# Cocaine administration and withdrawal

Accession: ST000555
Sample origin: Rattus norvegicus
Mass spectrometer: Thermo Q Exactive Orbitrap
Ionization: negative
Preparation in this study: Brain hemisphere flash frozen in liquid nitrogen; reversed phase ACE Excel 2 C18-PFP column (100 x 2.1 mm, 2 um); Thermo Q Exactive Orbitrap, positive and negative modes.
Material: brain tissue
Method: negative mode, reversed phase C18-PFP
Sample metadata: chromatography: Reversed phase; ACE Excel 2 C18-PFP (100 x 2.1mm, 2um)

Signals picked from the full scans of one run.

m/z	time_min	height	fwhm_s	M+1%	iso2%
872.8	1.11	9.4e3	3	31	10
376.2	1.11	7.8e3	2	-	-
145.0	1.12	9.5e3	2	-	-
217.0	1.12	9.0e3	3	-	-
767.0	1.12	8.4e3	5	31	-
405.1	1.12	7.4e3	2	-	-
402.1	1.12	6.9e3	2	43	-
121.0	1.12	3.0e4	3	-	-
253.0	1.12	2.6e4	2	-	-
271.0	1.12	1.5e4	2	-	-
507.1	1.12	6.5e3	2	33	-
918.3	1.13	1.0e4	2	34	-
347.1	1.13	1.0e4	3	-	-
791.8	1.13	6.9e3	3	36	-
242.1	1.14	1.5e4	2	-	-
791.3	1.14	1.3e4	2	-	-
337.1	1.14	1.0e4	2	-	-
254.1	1.15	1.9e4	2	-	-
366.8	1.16	5.8e3	5	-	-
362.1	1.16	1.7e4	2	20	-
355.1	1.20	1.6e4	2	21	-
995.9	1.20	1.3e4	2	39	11
632.1	1.20	1.2e4	2	32	-
286.1	1.20	1.6e4	2	-	-
322.2	1.20	5.7e3	2	34	-
233.0	1.21	6.3e3	2	-	-
577.2	1.22	1.2e4	3	23	11
542.1	1.23	9.1e3	4	32	-
553.1	1.23	8.3e3	4	38	18
276.1	1.24	3.0e4	5	-	-
359.1	1.24	1.6e4	3	30	-
216.1	1.24	1.2e4	3	23	23
361.1	1.24	1.0e4	3	-	-
997.0	1.24	6.2e3	2	30	19
248.1	1.24	5.9e3	2	-	-
925.2	1.25	1.9e4	12	47	23
316.0	1.25	7.6e3	2	29	-
203.2	1.25	5.7e3	2	-	-
180.1	1.26	3.7e4	3	13	-
358.1	1.29	1.5e4	4	-	-
544.3	1.29	1.4e4	2	21	-
235.0	1.30	1.3e4	2	-	-
494.1	1.31	2.9e4	4	-	-
206.1	1.31	2.4e4	2	-	-
191.0	1.31	1.1e4	2	-	-
236.1	1.31	9.8e3	3	25	-
299.1	1.31	6.4e3	2	-	-
205.1	1.31	6.3e3	2	-	-
494.3	1.32	3.0e4	4	-	-
245.2	1.32	2.2e4	2	15	-
466.0	1.32	1.7e4	2	26	-
929.1	1.32	6.6e3	5	52	19
277.2	1.32	6.5e3	4	-	-
747.1	1.32	5.9e3	7	-	-
288.0	1.32	5.6e3	2	-	-
181.1	1.34	2.4e4	2	-	-
461.2	1.34	1.3e4	3	13	-
230.2	1.34	6.6e3	3	-	-
396.2	1.34	6.0e3	2	41	-
575.2	1.35	2.1e4	3	-	-
575.8	1.35	1.9e4	1	14	-
335.0	1.35	1.4e4	2	28	-
149.0	1.35	1.3e4	2	13	-
413.2	1.35	6.4e3	2	-	-
337.2	1.36	7.5e3	2	22	-
398.2	1.36	3.4e4	2	14	-
499.3	1.36	1.0e4	2	33	-
137.0	1.36	7.6e3	2	-	-
407.3	1.36	6.3e3	2	-	-
656.3	1.37	3.4e4	2	21	9
273.1	1.37	1.9e4	1	-	-
582.3	1.37	6.2e3	2	59	-
491.3	1.37	5.9e3	3	-	-
385.2	1.38	2.9e4	1	23	6
370.1	1.38	1.6e4	2	22	-
473.1	1.38	1.0e4	1	-	-
760.2	1.38	8.8e3	2	50	-
329.1	1.39	2.6e4	2	-	-
841.3	1.39	2.6e4	3	-	-
802.8	1.39	2.2e4	2	-	-
930.3	1.39	6.5e3	3	-	-
849.0	1.39	5.9e3	4	49	-
176.0	1.39	5.8e3	2	-	-
922.3	1.39	1.8e4	1	33	19
224.1	1.39	1.6e4	2	-	-
964.7	1.39	1.3e4	3	-	-
148.1	1.39	9.5e3	2	-	-
958.2	1.39	6.3e3	2	-	-
401.3	1.40	2.7e4	2	27	-
188.1	1.40	1.8e4	2	20	-
581.3	1.40	8.5e3	3	-	-
116.1	1.40	8.0e3	3	-	-
274.1	1.41	2.6e4	2	13	-
358.2	1.41	1.3e4	2	-	-
260.1	1.42	2.7e4	2	-	-
194.1	1.43	3.3e4	2	21	-
503.8	1.43	1.3e4	3	39	-
440.3	1.43	1.3e4	3	34	-
472.3	1.43	8.4e3	2	-	-
513.1	1.43	8.1e3	2	26	-
473.2	1.43	8.0e3	2	-	-
269.2	1.43	6.9e3	2	-	-
155.1	1.43	1.2e4	2	-	-
341.0	1.43	8.3e3	2	-	-
511.2	1.43	7.3e3	2	-	-
399.0	1.43	6.9e3	2	37	-
520.0	1.43	6.5e3	2	-	-
546.2	1.43	6.3e3	2	-	-
303.0	1.43	5.9e3	2	-	-
200.2	1.43	5.9e3	2	-	-
469.2	1.43	5.8e3	2	-	-
306.0	1.44	1.2e4	2	-	-
370.3	1.44	1.1e4	2	-	-
482.1	1.44	1.1e4	3	42	-
495.2	1.44	9.8e3	2	28	-
281.1	1.44	9.6e3	3	-	-
197.1	1.44	7.3e3	15	-	-
512.4	1.44	6.3e3	2	-	-
629.9	1.44	5.7e3	2	-	-
238.1	1.44	8.9e3	2	-	-
404.1	1.44	8.3e3	2	-	-
201.1	1.44	6.4e3	2	-	-
261.1	1.44	6.2e3	2	-	-
343.2	1.44	5.7e3	2	-	-
381.2	1.45	3.2e4	2	22	4
342.0	1.45	1.1e4	2	-	-
553.2	1.45	1.0e4	2	-	-
298.2	1.45	9.0e3	2	-	-
173.2	1.45	6.4e3	3	-	-
528.9	1.46	3.0e4	1	15	15
461.3	1.46	1.1e4	2	-	-
723.2	1.46	1.0e4	1	58	-
561.0	1.46	8.9e3	2	-	-
563.1	1.46	7.2e3	2	38	-
529.8	1.46	7.1e3	3	-	-
380.2	1.46	2.8e4	2	-	-
116.1	1.46	1.2e4	2	-	-
146.0	1.46	1.2e4	2	-	-
88.1	1.46	8.4e3	2	-	-
346.1	1.46	8.0e3	3	-	-
316.1	1.46	7.0e3	2	-	-
459.3	1.46	6.2e3	2	32	-
228.1	1.46	6.1e3	2	-	-
302.1	1.46	5.9e3	2	-	-
678.1	1.46	5.6e3	2	-	-
490.1	1.47	1.2e4	3	-	-
422.1	1.47	7.1e3	4	-	-
568.0	1.47	6.6e3	1	-	-
622.1	1.47	6.0e3	2	-	-
454.1	1.48	2.4e4	3	30	10
290.0	1.48	1.5e4	2	-	-
711.9	1.48	1.1e4	2	-	-
160.1	1.49	1.4e4	2	-	-
389.1	1.49	6.6e3	3	-	-
383.4	1.49	6.0e3	3	-	-
769.1	1.49	6.0e3	2	46	-
494.8	1.50	1.5e4	1	28	-
453.2	1.50	1.4e4	2	-	-
400.2	1.50	1.2e4	2	-	-
394.1	1.50	1.1e4	1	20	-
272.2	1.50	9.0e3	2	-	-
484.0	1.50	7.2e3	3	36	-
469.7	1.50	6.8e3	1	-	-
236.1	1.50	2.0e4	2	-	-
224.1	1.50	1.0e4	2	-	-
690.8	1.50	6.5e3	2	-	-
221.2	1.51	2.6e4	2	-	-
243.2	1.51	2.6e4	2	-	-
440.2	1.51	1.6e4	3	18	-
465.2	1.51	1.4e4	2	-	-
540.8	1.51	1.3e4	3	43	-
244.2	1.51	7.6e3	2	-	-
167.1	1.52	2.5e4	3	15	-
283.2	1.52	1.8e4	2	18	20
256.2	1.52	9.6e3	2	-	-
324.2	1.53	3.1e4	2	20	-
289.2	1.53	1.2e4	2	-	-
628.9	1.53	9.7e3	1	63	-
301.1	1.53	9.6e3	2	-	-
475.2	1.53	7.7e3	2	-	-
700.1	1.53	6.4e3	3	55	-
438.2	1.53	5.6e3	2	-	-
216.1	1.53	3.9e4	2	13	-
621.9	1.53	2.5e4	1	32	14
350.1	1.53	2.1e4	4	-	-
302.1	1.53	1.4e4	2	-	-
530.9	1.53	7.8e3	1	-	-
274.1	1.54	1.9e4	2	-	-
259.2	1.54	1.5e4	2	14	-
206.1	1.54	1.5e4	2	17	-
229.1	1.54	6.6e3	2	-	-
389.2	1.54	6.3e3	2	-	-
811.1	1.55	3.8e4	1	32	8
257.1	1.55	2.5e4	2	-	-
680.0	1.55	2.3e4	2	50	22
476.3	1.55	1.6e4	2	29	-
503.1	1.55	1.3e4	2	31	-
305.3	1.55	1.0e4	3	-	-
228.1	1.55	1.0e4	2	-	-
451.1	1.55	9.8e3	2	-	-
